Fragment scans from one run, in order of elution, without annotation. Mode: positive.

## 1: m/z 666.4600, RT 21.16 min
552.350 2
553.360 8
554.357 12
608.504 4
609.549 40
610.412 100
611.055 3

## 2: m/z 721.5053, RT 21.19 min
184.026 99
185.124 60
186.123 25
255.212 49
469.474 40
478.991 12
595.292 26
601.639 18
645.521 46
661.849 100

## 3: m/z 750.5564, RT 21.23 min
184.101 81
185.090 31
364.295 13
390.379 14
461.408 9
470.405 9
472.419 12
497.138 11
596.422 10
609.404 32
625.536 43
626.569 61
647.905 12
663.573 45
664.559 14
676.416 11
689.848 22
690.495 13
691.616 100
692.605 30
707.593 24
732.528 39

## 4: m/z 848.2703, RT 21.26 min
147.065 5
149.045 9
184.074 7
207.031 3
221.083 3
223.063 16
225.042 6
266.999 22
281.051 37
285.009 22
299.061 12
339.033 2
341.017 48
355.070 100
359.028 20
371.102 4
415.033 3
429.088 11
492.348 2
504.342 2
578.267 2
798.412 2

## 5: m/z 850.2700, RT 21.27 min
149.045 15
162.956 14
207.030 10
223.063 24
266.998 30
268.000 9
281.051 43
282.052 14
283.047 11
285.009 20
287.007 10
299.061 21
341.017 45
342.017 16
343.016 25
355.070 100
356.070 45
357.068 61
359.029 17
361.029 10
431.081 12
791.485 9

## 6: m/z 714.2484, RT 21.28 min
207.062 6
221.072 2
223.027 2
237.056 100
311.084 15
355.052 7
371.070 14
385.087 7
429.098 2
445.079 7
459.111 6
533.100 3
607.229 3
682.220 1

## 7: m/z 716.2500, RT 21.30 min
207.002 6
209.166 3
237.064 100
238.074 29
239.054 36
311.075 13
312.154 5
313.160 10
355.155 4
356.160 3
357.151 7
371.095 7
372.063 4
373.075 11
385.100 4
387.108 5
445.186 3
446.140 3
447.174 6
461.150 4
535.157 3
609.301 5

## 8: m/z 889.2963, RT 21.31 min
125.000 4
179.916 2
184.073 100
185.077 4
201.917 3
448.542 2
495.232 3
506.359 16
507.360 8
528.344 22
529.348 13
530.349 5
582.281 6
603.282 3
604.265 19
605.274 8
624.025 3
650.072 3
730.873 4
850.550 4
851.568 5
870.613 9

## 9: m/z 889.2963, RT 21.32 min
184.107 13
506.370 53
507.397 22
508.382 9
528.390 15
529.395 7
582.387 15
602.481 7
603.402 24
604.358 100
605.272 31
768.688 12
769.813 9
829.394 13
831.678 14
850.696 37
851.707 23
852.682 19
853.688 11
858.832 6
870.766 18
871.609 8

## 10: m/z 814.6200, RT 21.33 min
183.991 100
185.033 28
185.999 10
525.443 2
526.432 1
755.641 1
756.627 1
796.541 6
797.646 2

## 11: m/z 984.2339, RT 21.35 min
355.133 3
766.703 4
771.022 22
787.151 31
789.389 3
834.709 3
845.110 12
859.333 3
861.164 3
876.977 100
877.724 4
893.646 5
894.775 5
899.485 3
923.694 4
926.642 4
933.183 7
949.117 19
951.161 3
965.808 5
966.586 10
967.262 24

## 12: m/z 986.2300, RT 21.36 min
766.497 7
768.570 5
772.080 5
773.080 13
787.118 6
789.135 30
834.719 7
861.275 8
862.923 5
876.758 8
877.784 12
879.026 100
901.636 7
926.572 7
927.706 7
928.533 7
935.116 8
949.743 6
950.933 32
967.621 8
968.565 13
969.314 20

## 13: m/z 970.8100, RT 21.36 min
614.300 9
669.942 35
670.676 100
671.509 4
913.987 7
914.840 21

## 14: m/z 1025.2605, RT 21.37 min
254.214 8
768.563 5
769.653 6
834.668 17
835.621 12
836.833 9
906.592 6
908.663 7
909.724 7
920.828 5
937.016 5
939.721 21
940.710 12
943.809 7
965.743 12
967.462 100
968.159 6
987.916 6
988.827 9
989.766 7
993.313 8
1007.809 12

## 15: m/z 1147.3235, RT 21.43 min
281.218 16
324.817 8
341.255 11
342.104 4
342.890 9
355.060 25
356.173 15
356.978 4
371.324 10
373.199 9
429.170 31
430.134 17
431.128 11
445.270 9
496.112 7
503.139 11
505.247 11
521.305 6
576.969 8
651.205 9
1112.383 33
1113.315 100

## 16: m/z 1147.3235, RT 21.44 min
267.024 7
268.096 4
295.014 6
325.960 3
341.093 21
355.148 47
356.114 26
371.146 12
372.219 9
429.118 45
430.056 29
445.146 21
503.244 22
504.151 11
577.068 5
874.003 5
890.311 5
1084.942 4
1095.344 4
1110.285 5
1111.706 64
1112.393 100

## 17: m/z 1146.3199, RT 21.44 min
267.235 5
281.063 10
295.220 2
299.179 2
325.062 3
326.975 2
340.997 12
355.030 35
371.229 8
415.307 2
429.107 46
445.005 10
503.030 20
577.147 5
593.113 2
651.229 5
872.387 2
888.450 2
1094.686 2
1095.286 2
1109.647 8
1111.118 100

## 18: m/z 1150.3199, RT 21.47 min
355.210 9
356.046 6
357.141 11
358.199 5
360.142 4
371.212 6
373.375 3
429.097 8
430.189 21
431.018 17
432.424 15
447.091 3
503.211 14
505.058 17
506.272 5
580.355 3
1091.868 6
1098.585 5
1099.431 4
1113.078 3
1114.066 16
1115.273 100

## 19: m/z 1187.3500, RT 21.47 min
876.499 37
1025.055 14
1071.420 16
1098.738 18
1099.991 27
1100.987 43
1102.844 100
1129.091 18

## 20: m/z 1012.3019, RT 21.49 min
147.066 13
149.045 22
207.032 11
221.084 12
223.064 14
225.043 20
237.079 91
238.080 20
266.999 38
268.000 11
281.051 49
282.051 21
285.010 32
286.010 12
299.062 23
341.018 59
342.018 33
355.070 100
356.070 53
359.029 31
360.030 10
429.088 9

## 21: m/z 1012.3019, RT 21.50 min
147.065 9
149.045 14
207.032 8
221.085 9
223.063 11
225.043 12
237.079 67
239.096 3
266.999 27
281.051 44
285.009 27
299.061 18
311.098 4
324.985 3
326.966 4
341.017 61
344.976 3
355.070 100
359.028 26
371.101 4
415.036 7
429.088 11

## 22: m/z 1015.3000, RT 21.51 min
281.032 18
282.041 11
283.088 10
341.033 7
355.073 23
356.055 17
357.061 17
371.054 8
372.046 7
429.082 33
430.094 36
431.100 33
432.047 17
447.124 7
503.119 24
504.122 32
505.097 31
506.096 23
964.463 12
965.496 43
966.282 100
980.138 40

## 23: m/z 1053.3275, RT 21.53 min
521.252 23
719.813 35
816.979 19
831.217 35
842.716 41
891.143 8
956.495 29
963.332 43
965.091 100
967.719 42
968.393 44
995.079 52
1017.985 44
1018.810 61
1025.796 48
1035.942 22
1037.130 14

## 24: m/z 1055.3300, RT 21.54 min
834.788 17
872.575 9
884.552 89
893.058 9
939.594 42
967.162 100

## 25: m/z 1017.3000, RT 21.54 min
281.081 13
282.007 9
282.981 15
355.050 12
356.073 14
357.020 23
358.081 14
429.068 14
430.041 24
431.079 39
432.042 37
433.065 18
503.042 11
504.068 18
505.068 30
506.036 33
507.075 18
508.096 10
967.189 54
968.164 100
981.494 10
982.227 29

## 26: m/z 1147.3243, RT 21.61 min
269.163 14
270.886 10
281.125 12
282.861 15
325.015 7
340.969 18
355.007 14
356.076 11
370.929 9
430.155 25
503.159 31
504.275 8
652.385 5
701.276 13
818.667 9
864.737 5
889.920 9
1090.497 10
1111.468 48
1112.730 64
1113.396 100
1118.737 7

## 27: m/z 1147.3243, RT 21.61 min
251.040 7
325.096 10
326.090 4
341.043 11
355.321 21
356.085 10
358.891 8
368.920 7
428.104 10
429.168 24
430.180 20
446.201 4
503.034 13
504.260 7
578.176 15
710.514 7
835.371 5
1027.310 12
1089.150 5
1110.826 18
1112.015 100
1129.891 4

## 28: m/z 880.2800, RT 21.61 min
163.060 5
207.032 1
207.069 3
223.064 2
225.044 1
237.079 100
238.080 25
239.076 23
281.050 2
311.098 5
312.098 2
313.095 2

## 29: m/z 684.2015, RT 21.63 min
147.066 11
149.045 19
207.032 13
221.084 41
223.064 6
225.043 17
239.095 7
266.999 11
281.051 18
285.009 11
295.103 3
299.062 7
324.986 2
341.018 100
355.070 57
359.028 44
400.985 15
415.036 3
418.995 3
429.088 34
475.003 6
489.055 2

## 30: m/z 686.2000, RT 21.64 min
147.065 23
149.045 38
207.032 21
221.084 64
222.085 17
223.079 20
225.043 29
281.051 23
285.009 15
341.017 100
342.018 58
343.015 96
355.070 52
356.070 34
357.067 53
359.028 42
360.028 23
361.026 44
402.982 18
429.088 24
430.089 19
431.087 39

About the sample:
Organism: Homo sapiens
Instrument: LTQ Velos ETD
Run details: clinical group: reference population, no known metabolic disease; method: LC-MS/MS lipidomics, positive mode; material: cerebrospinal fluid
Project: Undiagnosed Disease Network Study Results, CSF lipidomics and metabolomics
